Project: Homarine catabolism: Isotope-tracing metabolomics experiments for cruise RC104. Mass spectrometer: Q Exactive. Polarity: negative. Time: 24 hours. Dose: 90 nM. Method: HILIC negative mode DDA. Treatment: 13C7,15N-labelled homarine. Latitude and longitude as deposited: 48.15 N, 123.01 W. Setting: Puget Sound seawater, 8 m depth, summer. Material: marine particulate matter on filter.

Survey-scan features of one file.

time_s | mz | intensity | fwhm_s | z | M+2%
474 | 122.0348 | 6.4e4 | 13 | - | -
474 | 150.0663 | 6.1e4 | 17 | - | -
474 | 147.0666 | 5.9e4 | 5 | - | -
474 | 186.0777 | 5.6e4 | 5 | - | -
474 | 93.0082 | 5.4e4 | 9 | - | -
474 | 107.0238 | 5.3e4 | 24 | - | -
474 | 162.0663 | 4.8e4 | 14 | - | -
474 | 95.0238 | 4.8e4 | 30 | - | -
474 | 159.0666 | 4.7e4 | 5 | - | -
474 | 144.0557 | 4.6e4 | 6 | - | -
474 | 110.0348 | 4.4e4 | 8 | - | -
474 | 90.0085 | 4.2e4 | 16 | - | -
474 | 138.0662 | 4.0e4 | 20 | - | -
474 | 121.0395 | 4.0e4 | 6 | - | -
474 | 108.0555 | 4.0e4 | 6 | - | -
474 | 177.0774 | 3.9e4 | 8 | - | -
474 | 172.0620 | 3.4e4 | 20 | - | -
474 | 96.0554 | 3.4e4 | 22 | - | -
474 | 198.0780 | 3.4e4 | 16 | - | -
474 | 175.0617 | 3.2e4 | 19 | - | -
474 | 160.0507 | 3.0e4 | 22 | - | -
474 | 189.0775 | 2.9e4 | 25 | - | -
474 | 169.0974 | 2.8e4 | 114 | - | -
474 | 76.9868 | 2.4e4 | 16 | - | -
474 | 110.0235 | 2.2e4 | 5 | - | -
474 | 119.0240 | 2.2e4 | 17 | - | -
474 | 146.0349 | 2.1e4 | 21 | - | -
474 | 187.0618 | 2.0e4 | 16 | - | -
474 | 190.0726 | 1.9e4 | 19 | - | -
474 | 165.0772 | 1.9e4 | 12 | - | -
474 | 173.0461 | 1.9e4 | 16 | - | -
474 | 200.0935 | 1.9e4 | 14 | - | -
474 | 87.0075 | 1.8e4 | 90 | - | -
474 | 225.0887 | 1.7e4 | 21 | - | -
474 | 216.0885 | 1.7e4 | 18 | - | -
474 | 123.0189 | 1.7e4 | 61 | - | -
474 | 184.0622 | 1.6e4 | 11 | - | -
474 | 98.0347 | 1.6e4 | 10 | - | -
475 | 164.0344 | 2.6e4 | 28 | - | -
475 | 61.9980 | 2.3e4 | 10 | - | -
475 | 66.0085 | 2.1e4 | 12 | - | -
475 | 71.0126 | 2.0e4 | 33 | - | -
475 | 230.1140 | 1.8e4 | 42 | - | -
476 | 160.0605 | 9.5e4 | 20 | - | -
476 | 129.0311 | 6.9e4 | 5 | - | -
476 | 144.9744 | 5.9e4 | 49 | - | -
476 | 92.0493 | 4.0e4 | 95 | - | -
476 | 212.1325 | 3.3e4 | 21 | - | -
476 | 136.8618 | 1.9e4 | 16 | - | -
476 | 212.1227 | 1.7e4 | 55 | - | -
476 | 311.1686 | 1.7e4 | 25 | - | -
476 | 129.0182 | 1.5e4 | 29 | - | -
476 | 92.9277 | 1.4e4 | 88 | - | -
478 | 121.0283 | 2.6e4 | 16 | - | -
478 | 139.9744 | 2.0e4 | 9 | - | -
478 | 61.0255 | 1.9e4 | 102 | - | -
478 | 61.0059 | 1.6e4 | 8 | - | -
479 | 157.0149 | 9.1e4 | 174 | - | -
479 | 61.1149 | 9.1e4 | 40 | - | -
479 | 132.0411 | 2.3e4 | 8 | - | -
479 | 162.0480 | 1.4e4 | 21 | - | -
479 | 212.3616 | 1.4e4 | 14 | - | -
480 | 61.0014 | 2.3e4 | 16 | - | -
480 | 238.1275 | 1.5e4 | 48 | - | -
482 | 131.0351 | 8.6e4 | 5 | - | -
482 | 96.9762 | 6.6e4 | 33 | - | -
482 | 159.0667 | 6.4e4 | 7 | - | -
482 | 91.0208 | 6.4e4 | 171 | - | -
482 | 130.0394 | 5.9e4 | 7 | - | -
482 | 144.0557 | 4.2e4 | 5 | - | -
482 | 202.0728 | 2.4e4 | 25 | - | -
482 | 135.0665 | 2.0e4 | 20 | - | -
482 | 89.0132 | 1.4e4 | 24 | - | -
483 | 266.0894 | 1.2e5 | 21 | 1 | -
483 | 212.0170 | 4.3e4 | 36 | - | -
483 | 272.9721 | 3.3e4 | 13 | - | -
483 | 131.0363 | 3.2e4 | 13 | - | -
483 | 79.9560 | 3.1e4 | 18 | - | -
483 | 144.9567 | 3.1e4 | 21 | - | -
483 | 139.0502 | 1.8e4 | 28 | - | -
483 | 152.0455 | 1.5e4 | 52 | - | -
484 | 146.9723 | 7.2e4 | 27 | - | -
484 | 186.9651 | 3.3e4 | 26 | - | -
484 | 61.0161 | 2.0e4 | 12 | - | -
486 | 159.0765 | 5.5e4 | 32 | - | -
486 | 132.0476 | 3.5e4 | 20 | - | -
486 | 116.9583 | 2.4e4 | 21 | - | -
486 | 276.0158 | 2.1e4 | 12 | - | -
486 | 136.8619 | 2.0e4 | 8 | - | -
487 | 106.9796 | 4.1e4 | 16 | - | -
487 | 122.9746 | 2.5e4 | 20 | - | -
487 | 125.9896 | 2.1e4 | 26 | - | -
487 | 166.0502 | 1.9e4 | 9 | - | -
488 | 252.9375 | 1.4e4 | 29 | - | -
490 | 150.0162 | 5.8e4 | 28 | - | -
490 | 96.9588 | 4.5e4 | 58 | - | -
490 | 139.0154 | 4.3e4 | 13 | - | -
490 | 97.0394 | 3.6e4 | 24 | - | -
490 | 133.0447 | 3.0e4 | 21 | - | -
490 | 90.9323 | 2.9e4 | 36 | - | -
